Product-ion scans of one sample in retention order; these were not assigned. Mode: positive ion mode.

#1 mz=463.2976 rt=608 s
109.102|7
111.085|7
126.089|8
140.067|11
149.095|11
151.076|17
155.104|7
163.145|9
165.087|12
175.067|12
175.113|8
179.146|8
188.089|9
189.152|8
191.102|14
193.090|7
201.132|8
203.107|10
205.118|7
207.173|7
215.103|7
216.108|7
222.932|7
225.870|9
247.172|7
247.246|8
269.108|7
273.196|7
313.270|7
324.282|7
330.395|7
398.243|9
403.279|21
404.279|7
416.390|7
463.299|100

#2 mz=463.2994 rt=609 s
91.057|6
105.070|6
107.085|6
112.034|6
113.946|6
120.163|6
121.098|6
131.084|9
135.117|15
147.148|6
149.006|5
149.096|8
149.142|7
151.075|9
163.110|7
164.103|6
165.092|19
176.075|6
177.090|11
185.144|5
191.101|13
193.126|6
198.057|6
207.095|6
222.759|6
230.021|5
300.067|6
301.273|6
339.266|7
355.177|6
360.136|6
395.320|6
403.274|10
404.281|6
433.261|6
463.296|100

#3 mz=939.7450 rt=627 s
339.218|21
340.221|4
357.228|41
358.232|9
375.238|16
639.483|100
640.486|41
641.486|10

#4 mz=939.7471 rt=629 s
339.218|23
357.229|36
358.232|6
375.240|12
639.483|100
640.486|37
641.489|10

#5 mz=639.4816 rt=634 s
95.085|13
107.085|14
109.100|13
121.100|44
123.117|15
133.103|15
135.117|35
137.131|16
147.118|12
149.132|32
161.131|13
165.162|13
191.177|26
205.194|18
265.249|14
283.260|20
287.269|39
299.256|26
305.281|37
306.286|14
321.208|27
323.254|40
323.292|100
324.255|18
324.294|28
337.195|12
337.268|60
338.272|20
339.218|77
340.219|14
341.208|14
343.217|41
357.228|81
358.230|18
375.239|32
639.483|27

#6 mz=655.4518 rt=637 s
170.992|7
185.010|15
189.005|11
199.025|8
213.042|9
215.055|9
224.049|7
238.064|10
240.075|10
251.070|7
252.079|12
270.091|8
271.083|19
299.112|24
321.235|30
323.256|9
327.229|7
334.160|8
335.160|13
336.174|78
337.178|88
338.183|20
339.178|34
351.246|19
352.174|7
352.249|19
353.255|7
354.189|18
355.188|100
356.194|29
357.188|22
359.252|54
371.184|16
373.188|17
375.192|7
655.451|12

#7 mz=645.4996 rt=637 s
105.073|4
107.089|5
109.102|5
119.082|5
121.101|8
133.099|4
135.114|9
137.130|5
161.130|6
162.135|5
247.242|5
265.252|6
287.278|4
288.272|11
305.278|6
306.278|5
321.239|23
323.250|11
323.293|5
324.295|7
343.219|41
344.219|6
345.234|100
346.239|32
347.246|5
349.233|14
349.266|5
351.247|6
361.224|6

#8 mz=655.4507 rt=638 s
170.994|17
174.987|12
185.008|17
189.004|10
199.024|11
203.022|9
213.039|8
215.055|14
227.056|11
238.063|15
252.077|15
269.103|8
271.082|17
285.096|12
299.114|27
321.235|39
322.239|9
334.159|10
335.175|18
336.173|70
337.178|98
338.180|20
339.179|26
340.179|8
341.178|10
352.255|15
353.175|17
354.187|32
355.189|100
356.189|25
357.190|26
359.252|57
371.183|24
372.191|10
373.187|25
655.448|14

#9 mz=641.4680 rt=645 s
133.101|5
135.118|5
141.126|9
163.150|4
245.224|4
253.254|6
263.237|4
281.246|11
282.251|4
287.273|6
299.254|21
300.258|6
321.238|6
341.197|5
343.219|100
344.222|21
345.226|5

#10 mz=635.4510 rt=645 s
109.095|5
135.114|7
141.126|9
153.123|7
175.143|7
179.136|8
214.833|5
253.254|7
254.964|5
263.229|7
264.158|6
281.243|9
299.255|14
308.154|5
321.237|58
321.875|5
322.244|14
323.287|11
324.210|5
335.124|10
335.215|11
335.248|7
336.132|6
337.126|6
337.206|100
338.206|22
339.204|15
341.213|9
348.793|5
355.214|97
355.269|5
356.218|23
357.219|8
373.225|52
374.225|7
635.454|36

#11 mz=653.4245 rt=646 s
173.010|7
185.010|10
215.056|24
217.051|11
243.047|6
257.067|6
271.082|31
273.078|17
284.089|8
285.092|6
289.089|7
297.099|6
299.109|7
321.238|30
332.144|6
334.156|9
350.153|14
351.160|9
352.168|16
353.173|38
354.179|12
355.177|31
356.178|7
357.174|14
359.254|7
370.187|14
371.185|100
372.189|35
373.185|57
374.188|15
375.183|20
376.183|6
389.198|7
391.197|13
651.424|13
653.426|28

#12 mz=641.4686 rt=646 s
95.087|5
109.101|6
121.098|5
141.128|7
149.129|5
189.163|4
245.221|6
281.245|8
282.248|5
299.254|15
300.259|6
321.237|6
323.292|4
341.205|5
343.219|100
344.223|21
345.231|5
355.208|4

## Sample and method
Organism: Homo sapiens
MS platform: maXis
Study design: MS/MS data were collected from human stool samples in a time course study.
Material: stool
Method: maXis instrument, MS/MS
Data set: Human Stool Study from Human Stool
